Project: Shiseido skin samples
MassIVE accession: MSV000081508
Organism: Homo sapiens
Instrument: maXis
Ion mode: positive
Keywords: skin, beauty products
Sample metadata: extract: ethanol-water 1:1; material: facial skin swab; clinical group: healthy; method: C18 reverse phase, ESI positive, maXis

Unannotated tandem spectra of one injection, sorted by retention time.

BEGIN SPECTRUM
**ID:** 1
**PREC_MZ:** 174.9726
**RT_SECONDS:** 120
# m/z	интенсивность
145.984	1.00
156.967	0.87
142.992	0.70
111.969	0.61
132.032	0.60
146.960	0.10
END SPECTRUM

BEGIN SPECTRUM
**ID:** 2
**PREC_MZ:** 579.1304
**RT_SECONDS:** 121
# m/z	интенсивность
409.094	1.00
289.062	0.59
127.034	0.55
291.084	0.54
290.095	0.52
394.115	0.47
427.112	0.42
223.028	0.41
191.030	0.41
275.917	0.40
275.055	0.38
407.081	0.35
486.495	0.33
245.049	0.33
558.438	0.33
270.052	0.32
426.963	0.32
263.067	0.31
302.074	0.30
410.101	0.30
163.035	0.28
247.062	0.28
257.044	0.26
264.130	0.26
561.129	0.26
269.045	0.24
393.098	0.24
229.041	0.23
END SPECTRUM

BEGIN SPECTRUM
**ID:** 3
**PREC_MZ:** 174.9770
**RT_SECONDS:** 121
# m/z	интенсивность
158.003	1.00
131.977	0.99
159.117	0.98
156.963	0.93
113.983	0.73
149.048	0.69
146.993	0.43
111.076	0.38
152.998	0.36
148.047	0.31
164.122	0.09
END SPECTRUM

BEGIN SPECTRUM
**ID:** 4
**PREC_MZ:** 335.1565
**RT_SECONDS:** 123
# m/z	интенсивность
330.907	1.00
243.057	0.95
281.891	0.92
175.147	0.75
151.093	0.74
321.965	0.74
292.165	0.62
307.177	0.57
135.096	0.52
187.080	0.24
324.970	0.17
END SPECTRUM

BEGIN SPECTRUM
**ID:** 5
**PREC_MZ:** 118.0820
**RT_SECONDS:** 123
# m/z	интенсивность
118.085	1.00
END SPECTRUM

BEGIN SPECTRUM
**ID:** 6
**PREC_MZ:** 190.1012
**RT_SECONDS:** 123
# m/z	интенсивность
144.101	1.00
162.004	0.41
170.960	0.22
152.953	0.22
145.103	0.21
152.055	0.20
172.105	0.17
152.972	0.12
121.001	0.07
154.145	0.06
END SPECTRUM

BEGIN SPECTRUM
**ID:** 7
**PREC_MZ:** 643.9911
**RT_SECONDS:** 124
# m/z	интенсивность
343.012	1.00
320.856	0.94
495.804	0.77
424.301	0.76
365.054	0.75
385.939	0.73
344.965	0.67
598.804	0.66
442.847	0.65
544.463	0.65
390.814	0.58
455.407	0.58
494.942	0.55
365.148	0.51
628.269	0.50
432.982	0.48
639.125	0.23
END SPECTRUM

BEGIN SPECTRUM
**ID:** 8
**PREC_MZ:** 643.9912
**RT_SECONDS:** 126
# m/z	интенсивность
418.839	1.00
508.747	0.92
483.156	0.85
195.035	0.75
497.803	0.68
616.504	0.67
151.077	0.64
494.006	0.64
547.961	0.63
420.504	0.59
503.684	0.56
533.481	0.53
287.055	0.34
290.005	0.22
127.165	0.14
615.160	0.13
407.369	0.08
449.110	0.08
END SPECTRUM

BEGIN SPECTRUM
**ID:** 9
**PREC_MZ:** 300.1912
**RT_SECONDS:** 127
# m/z	интенсивность
283.177	1.00
89.057	0.34
294.955	0.21
177.113	0.19
133.080	0.17
280.962	0.13
137.058	0.12
158.996	0.12
257.246	0.11
284.195	0.11
211.992	0.10
177.022	0.10
285.171	0.10
283.914	0.08
283.128	0.06
286.152	0.06
END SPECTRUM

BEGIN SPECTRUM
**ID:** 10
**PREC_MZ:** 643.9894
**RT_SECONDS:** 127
# m/z	интенсивность
335.900	1.00
365.012	0.84
413.276	0.83
504.806	0.73
539.997	0.70
565.198	0.57
229.091	0.54
303.062	0.51
398.849	0.46
572.707	0.42
623.808	0.42
355.989	0.35
341.107	0.35
396.809	0.32
525.086	0.32
474.480	0.24
504.018	0.17
373.029	0.13
301.180	0.10
END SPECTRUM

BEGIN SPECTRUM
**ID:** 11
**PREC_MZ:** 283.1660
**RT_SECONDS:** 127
# m/z	интенсивность
133.087	1.00
89.058	0.58
156.023	0.48
140.028	0.42
264.911	0.41
242.911	0.40
273.115	0.39
98.979	0.38
134.088	0.37
99.977	0.34
263.897	0.32
177.110	0.31
265.195	0.27
245.894	0.27
136.112	0.26
195.121	0.25
89.073	0.24
262.027	0.24
266.908	0.24
281.124	0.19
221.138	0.18
268.881	0.17
227.878	0.16
278.975	0.10
END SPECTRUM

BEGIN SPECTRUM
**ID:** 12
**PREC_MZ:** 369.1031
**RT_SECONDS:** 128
# m/z	интенсивность
321.121	1.00
303.922	0.42
314.870	0.25
343.882	0.24
332.886	0.23
343.213	0.22
309.160	0.22
185.078	0.21
258.223	0.21
335.890	0.20
250.916	0.19
367.133	0.19
325.116	0.17
351.242	0.17
207.071	0.10
221.042	0.09
82.113	0.05
309.974	0.05
END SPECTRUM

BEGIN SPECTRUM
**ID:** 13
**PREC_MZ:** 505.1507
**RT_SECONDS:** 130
# m/z	интенсивность
203.050	1.00
200.137	0.36
288.098	0.24
480.472	0.24
369.067	0.23
452.846	0.23
369.117	0.20
185.079	0.20
204.056	0.19
426.767	0.19
262.993	0.18
382.013	0.17
396.759	0.17
489.811	0.17
325.108	0.16
351.958	0.16
274.034	0.15
343.051	0.15
279.038	0.14
434.913	0.14
205.052	0.13
396.001	0.13
224.984	0.12
234.118	0.11
360.243	0.09
251.105	0.05
503.211	0.05
231.072	0.04
END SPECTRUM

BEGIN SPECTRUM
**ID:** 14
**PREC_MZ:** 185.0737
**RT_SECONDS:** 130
# m/z	интенсивность
133.980	1.00
153.053	0.89
143.989	0.72
140.997	0.42
125.977	0.38
END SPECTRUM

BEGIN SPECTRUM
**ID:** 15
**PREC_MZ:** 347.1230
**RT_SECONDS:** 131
# m/z	интенсивность
185.080	1.00
186.085	0.13
153.052	0.13
125.058	0.10
154.066	0.07
271.906	0.04
END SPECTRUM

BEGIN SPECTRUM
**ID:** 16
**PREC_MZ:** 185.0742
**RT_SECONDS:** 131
# m/z	интенсивность
133.976	1.00
126.048	0.92
160.966	0.92
153.049	0.90
179.048	0.86
166.988	0.79
154.060	0.77
162.006	0.76
125.058	0.74
163.117	0.61
148.969	0.50
171.863	0.39
END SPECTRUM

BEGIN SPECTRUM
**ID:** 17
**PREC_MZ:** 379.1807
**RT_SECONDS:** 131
# m/z	интенсивность
318.225	1.00
199.132	0.63
319.229	0.22
273.946	0.06
318.266	0.06
190.962	0.05
295.196	0.04
318.303	0.04
END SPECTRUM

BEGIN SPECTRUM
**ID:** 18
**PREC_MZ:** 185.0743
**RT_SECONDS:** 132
# m/z	интенсивность
185.078	1.00
153.055	0.46
125.058	0.29
162.013	0.14
172.968	0.11
125.032	0.11
170.055	0.10
142.981	0.09
143.994	0.07
155.032	0.07
178.981	0.07
102.968	0.07
154.056	0.06
140.995	0.06
END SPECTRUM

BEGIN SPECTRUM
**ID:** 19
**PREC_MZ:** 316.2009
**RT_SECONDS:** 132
# m/z	интенсивность
149.057	1.00
227.088	0.96
102.091	0.92
95.091	0.55
249.902	0.50
198.981	0.50
225.052	0.49
195.074	0.44
169.980	0.42
178.058	0.42
272.895	0.41
194.037	0.40
185.080	0.40
203.069	0.38
199.126	0.37
134.998	0.36
266.034	0.34
204.076	0.34
221.075	0.33
248.941	0.30
210.081	0.29
209.075	0.27
263.091	0.27
107.070	0.26
201.872	0.26
255.094	0.26
197.078	0.25
207.823	0.13
END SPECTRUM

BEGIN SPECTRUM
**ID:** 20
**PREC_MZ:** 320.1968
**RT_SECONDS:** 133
# m/z	интенсивность
201.111	1.00
202.114	0.27
199.133	0.18
203.124	0.14
183.066	0.11
168.063	0.10
303.287	0.10
268.937	0.10
301.279	0.09
128.072	0.08
263.099	0.08
288.985	0.07
277.022	0.07
259.043	0.06
297.008	0.05
END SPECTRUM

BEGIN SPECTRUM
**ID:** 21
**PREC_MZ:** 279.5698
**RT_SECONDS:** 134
# m/z	интенсивность
185.079	1.00
153.048	0.30
223.035	0.30
189.026	0.25
149.024	0.24
260.073	0.24
237.027	0.23
260.915	0.23
268.239	0.22
261.105	0.21
268.072	0.21
158.993	0.19
192.085	0.17
161.005	0.17
195.016	0.16
125.055	0.13
219.062	0.09
190.892	0.05
END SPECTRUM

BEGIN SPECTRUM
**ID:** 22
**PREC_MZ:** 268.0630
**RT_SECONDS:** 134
# m/z	интенсивность
253.163	1.00
103.075	0.43
193.091	0.22
161.096	0.19
84.957	0.17
107.083	0.17
225.087	0.17
239.148	0.16
232.054	0.14
177.109	0.13
153.988	0.13
147.107	0.10
188.092	0.05
END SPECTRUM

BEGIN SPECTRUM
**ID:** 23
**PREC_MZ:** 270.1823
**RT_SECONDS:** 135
# m/z	интенсивность
253.165	1.00
89.061	0.15
252.959	0.13
133.077	0.11
203.138	0.11
234.946	0.10
211.124	0.09
204.933	0.08
234.968	0.07
103.073	0.06
END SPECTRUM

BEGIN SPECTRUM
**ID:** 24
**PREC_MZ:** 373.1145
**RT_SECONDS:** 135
# m/z	интенсивность
213.114	1.00
357.216	0.83
371.200	0.70
352.659	0.62
203.019	0.45
355.064	0.44
271.055	0.43
313.201	0.42
314.103	0.42
348.883	0.41
222.104	0.32
278.772	0.32
133.914	0.11
END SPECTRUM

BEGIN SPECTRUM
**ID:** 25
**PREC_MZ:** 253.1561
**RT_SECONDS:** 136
# m/z	интенсивность
234.950	1.00
198.930	0.39
103.073	0.32
216.938	0.32
133.087	0.17
147.101	0.16
235.954	0.16
177.111	0.09
191.144	0.08
217.949	0.08
235.057	0.07
84.955	0.07
213.005	0.07
211.093	0.07
237.097	0.06
176.934	0.06
151.093	0.05
139.107	0.05
170.959	0.05
207.140	0.05
236.915	0.04
END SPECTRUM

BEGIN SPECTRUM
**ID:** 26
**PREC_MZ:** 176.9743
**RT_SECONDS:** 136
# m/z	интенсивность
152.044	1.00
106.990	0.83
141.960	0.83
146.959	0.80
159.966	0.69
107.947	0.69
106.963	0.63
149.982	0.61
140.958	0.60
123.119	0.55
159.021	0.50
175.035	0.27
END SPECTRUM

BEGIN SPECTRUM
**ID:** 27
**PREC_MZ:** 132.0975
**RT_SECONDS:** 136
# m/z	интенсивность
132.099	1.00
86.094	0.25
87.096	0.21
113.961	0.05
END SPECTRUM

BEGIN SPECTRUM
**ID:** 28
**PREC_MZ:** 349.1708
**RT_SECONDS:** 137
# m/z	интенсивность
185.081	1.00
186.085	0.23
277.004	0.14
312.112	0.14
330.916	0.13
101.066	0.13
167.085	0.11
95.011	0.11
146.081	0.11
98.972	0.11
305.216	0.11
268.104	0.10
211.069	0.10
248.965	0.10
321.899	0.10
314.871	0.10
154.088	0.09
235.103	0.09
257.130	0.09
215.105	0.08
253.028	0.07
329.245	0.07
223.039	0.07
216.122	0.07
182.081	0.07
305.924	0.07
302.883	0.06
328.121	0.05
END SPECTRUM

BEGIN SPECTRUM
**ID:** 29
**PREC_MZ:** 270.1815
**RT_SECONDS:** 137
# m/z	интенсивность
253.164	1.00
254.167	0.15
133.085	0.12
252.972	0.12
89.057	0.11
103.075	0.09
234.954	0.08
157.079	0.08
147.112	0.08
205.127	0.06
231.011	0.06
251.079	0.05
239.051	0.05
253.203	0.05
140.982	0.05
250.927	0.05
253.246	0.05
182.993	0.04
END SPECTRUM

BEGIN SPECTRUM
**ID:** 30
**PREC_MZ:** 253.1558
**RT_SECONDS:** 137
# m/z	интенсивность
234.951	1.00
103.077	0.31
216.941	0.31
147.102	0.18
227.956	0.16
198.939	0.15
177.156	0.15
235.946	0.15
236.950	0.13
234.030	0.13
234.991	0.12
133.083	0.12
208.068	0.11
219.002	0.06
END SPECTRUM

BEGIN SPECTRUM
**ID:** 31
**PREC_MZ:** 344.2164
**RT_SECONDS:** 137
# m/z	интенсивность
327.199	1.00
133.086	0.22
328.205	0.16
89.059	0.14
283.186	0.10
185.081	0.06
177.111	0.06
153.051	0.06
259.203	0.06
328.312	0.05
244.865	0.05
342.281	0.05
234.006	0.04
178.111	0.04
263.881	0.04
END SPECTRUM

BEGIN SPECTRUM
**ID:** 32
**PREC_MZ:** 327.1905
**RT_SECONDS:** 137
# m/z	интенсивность
133.092	1.00
268.071	0.97
232.061	0.89
234.031	0.67
283.175	0.60
215.885	0.50
325.287	0.50
273.024	0.48
178.109	0.45
241.024	0.45
325.157	0.44
107.065	0.43
236.045	0.43
269.107	0.43
117.088	0.40
300.869	0.37
281.072	0.36
311.169	0.35
237.089	0.34
177.103	0.31
267.150	0.29
308.898	0.29
310.988	0.28
134.087	0.27
176.094	0.26
307.880	0.25
311.971	0.19
311.880	0.16
END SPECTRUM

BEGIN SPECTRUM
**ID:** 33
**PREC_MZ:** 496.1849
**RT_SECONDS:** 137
# m/z	интенсивность
185.080	1.00
317.121	0.14
462.184	0.13
133.051	0.10
315.086	0.10
443.993	0.10
235.030	0.10
373.849	0.10
373.366	0.09
97.026	0.09
209.080	0.08
185.151	0.08
360.011	0.08
269.102	0.08
268.075	0.07
431.035	0.07
351.363	0.07
311.124	0.07
363.077	0.07
299.052	0.07
299.128	0.07
493.008	0.07
219.865	0.07
308.179	0.06
194.063	0.06
168.036	0.06
470.253	0.06
227.110	0.06
END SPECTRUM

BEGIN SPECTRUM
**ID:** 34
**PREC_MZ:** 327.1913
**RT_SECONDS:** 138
# m/z	интенсивность
133.084	1.00
177.111	0.39
309.210	0.30
85.099	0.29
305.929	0.26
151.110	0.25
283.179	0.25
325.167	0.25
268.143	0.23
195.122	0.22
89.057	0.22
193.012	0.21
260.920	0.20
221.121	0.20
268.071	0.19
174.061	0.19
239.153	0.18
308.209	0.18
135.112	0.17
275.911	0.16
107.072	0.16
174.982	0.16
192.939	0.16
264.091	0.14
133.132	0.13
251.109	0.13
162.074	0.08
END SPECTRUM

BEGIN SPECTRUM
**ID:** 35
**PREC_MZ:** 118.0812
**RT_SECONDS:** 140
# m/z	интенсивность
118.084	1.00
100.020	0.17
108.034	0.16
END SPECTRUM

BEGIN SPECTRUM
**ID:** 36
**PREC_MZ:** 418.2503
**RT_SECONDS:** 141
# m/z	интенсивность
401.237	1.00
402.240	0.26
307.807	0.13
255.875	0.12
418.253	0.12
297.080	0.10
221.129	0.10
362.015	0.10
382.982	0.10
333.857	0.09
291.028	0.08
290.927	0.08
358.882	0.08
200.993	0.08
401.165	0.06
376.041	0.06
396.871	0.05
329.882	0.04
END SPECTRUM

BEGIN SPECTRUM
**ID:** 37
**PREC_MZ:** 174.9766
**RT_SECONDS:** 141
# m/z	интенсивность
156.101	1.00
116.098	0.62
148.046	0.51
157.971	0.50
132.100	0.47
156.955	0.46
END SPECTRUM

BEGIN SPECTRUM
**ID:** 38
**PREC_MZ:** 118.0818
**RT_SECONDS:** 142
# m/z	интенсивность
118.085	1.00
99.952	0.20
97.962	0.16
END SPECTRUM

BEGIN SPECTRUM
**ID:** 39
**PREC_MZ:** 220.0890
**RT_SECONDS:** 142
# m/z	интенсивность
198.072	1.00
197.015	0.75
145.048	0.74
218.041	0.74
189.118	0.61
99.076	0.60
149.013	0.54
189.077	0.51
191.054	0.50
202.116	0.22
END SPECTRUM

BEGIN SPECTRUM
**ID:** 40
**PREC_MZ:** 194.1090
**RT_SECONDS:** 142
# m/z	интенсивность
176.980	1.00
174.974	0.60
138.963	0.36
167.025	0.33
158.975	0.32
175.990	0.32
163.100	0.32
130.999	0.28
131.081	0.28
158.999	0.27
177.003	0.25
101.057	0.23
171.868	0.06
187.927	0.06
END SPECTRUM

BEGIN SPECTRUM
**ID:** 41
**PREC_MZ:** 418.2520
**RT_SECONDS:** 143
# m/z	интенсивность
401.237	1.00
133.083	0.44
402.238	0.35
368.882	0.28
283.166	0.28
375.098	0.27
362.941	0.23
191.130	0.23
398.231	0.23
264.174	0.22
134.015	0.20
159.114	0.17
418.250	0.17
315.098	0.15
315.074	0.14
382.924	0.14
402.292	0.14
400.133	0.13
386.473	0.12
405.220	0.07
END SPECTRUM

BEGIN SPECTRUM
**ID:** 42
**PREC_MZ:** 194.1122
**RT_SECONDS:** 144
# m/z	интенсивность
176.981	1.00
156.966	0.74
175.037	0.73
152.064	0.72
174.990	0.70
135.083	0.61
140.953	0.61
158.968	0.56
161.092	0.55
98.055	0.54
83.087	0.41
END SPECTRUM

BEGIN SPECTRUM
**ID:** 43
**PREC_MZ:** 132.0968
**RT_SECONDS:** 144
# m/z	интенсивность
132.101	1.00
86.018	0.39
111.010	0.29
113.960	0.12
86.092	0.10
END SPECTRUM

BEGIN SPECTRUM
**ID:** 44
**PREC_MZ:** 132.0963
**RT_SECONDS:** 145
# m/z	интенсивность
86.095	1.00
END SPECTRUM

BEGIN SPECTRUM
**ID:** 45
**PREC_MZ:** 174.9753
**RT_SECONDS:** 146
# m/z	интенсивность
174.974	1.00
156.970	0.18
158.064	0.17
87.099	0.06
166.119	0.03
END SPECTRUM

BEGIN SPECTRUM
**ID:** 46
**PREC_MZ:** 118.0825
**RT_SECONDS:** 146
# m/z	интенсивность
115.502	1.00
108.748	0.16
END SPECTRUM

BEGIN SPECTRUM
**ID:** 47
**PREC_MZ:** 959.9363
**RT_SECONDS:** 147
# m/z	интенсивность
957.975	1.00
929.225	0.86
641.374	0.81
464.131	0.76
846.895	0.74
892.047	0.68
582.486	0.57
626.197	0.55
780.895	0.54
313.050	0.51
442.474	0.50
679.152	0.49
950.481	0.46
315.143	0.45
713.949	0.42
862.700	0.42
466.945	0.41
151.072	0.39
671.088	0.37
396.078	0.37
553.064	0.37
720.711	0.36
940.786	0.34
548.177	0.29
946.958	0.26
888.677	0.25
826.963	0.24
457.224	0.15
END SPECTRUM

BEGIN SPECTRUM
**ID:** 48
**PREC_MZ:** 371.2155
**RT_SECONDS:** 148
# m/z	интенсивность
133.087	1.00
177.109	0.47
331.088	0.28
107.102	0.25
368.892	0.24
89.063	0.23
111.047	0.21
103.037	0.16
125.079	0.15
279.042	0.15
347.116	0.15
123.113	0.14
350.874	0.14
354.227	0.14
341.107	0.14
313.381	0.13
311.178	0.12
283.174	0.12
144.102	0.12
249.113	0.11
362.366	0.11
221.135	0.11
303.022	0.11
293.139	0.11
369.296	0.11
359.241	0.10
284.175	0.08
320.057	0.07
END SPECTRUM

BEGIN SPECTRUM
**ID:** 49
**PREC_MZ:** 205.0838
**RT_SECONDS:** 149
# m/z	интенсивность
205.087	1.00
188.974	0.30
113.961	0.23
185.969	0.22
172.967	0.20
189.047	0.20
186.961	0.19
177.005	0.17
128.989	0.16
186.009	0.13
END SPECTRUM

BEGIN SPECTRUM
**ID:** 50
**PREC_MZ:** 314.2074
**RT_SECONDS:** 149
# m/z	интенсивность
297.191	1.00
133.084	0.15
103.073	0.14
298.197	0.14
221.136	0.08
253.162	0.05
177.109	0.05
149.056	0.05
89.056	0.05
204.075	0.04
END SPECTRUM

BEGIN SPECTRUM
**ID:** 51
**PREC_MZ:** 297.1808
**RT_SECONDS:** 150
# m/z	интенсивность
133.089	1.00
103.074	0.66
147.104	0.37
89.063	0.29
148.107	0.27
281.039	0.26
278.149	0.23
117.995	0.22
177.013	0.22
290.108	0.22
295.143	0.22
151.094	0.21
280.091	0.21
241.083	0.20
173.080	0.20
209.135	0.18
178.119	0.18
159.070	0.16
155.068	0.15
177.117	0.14
234.984	0.14
238.218	0.05
END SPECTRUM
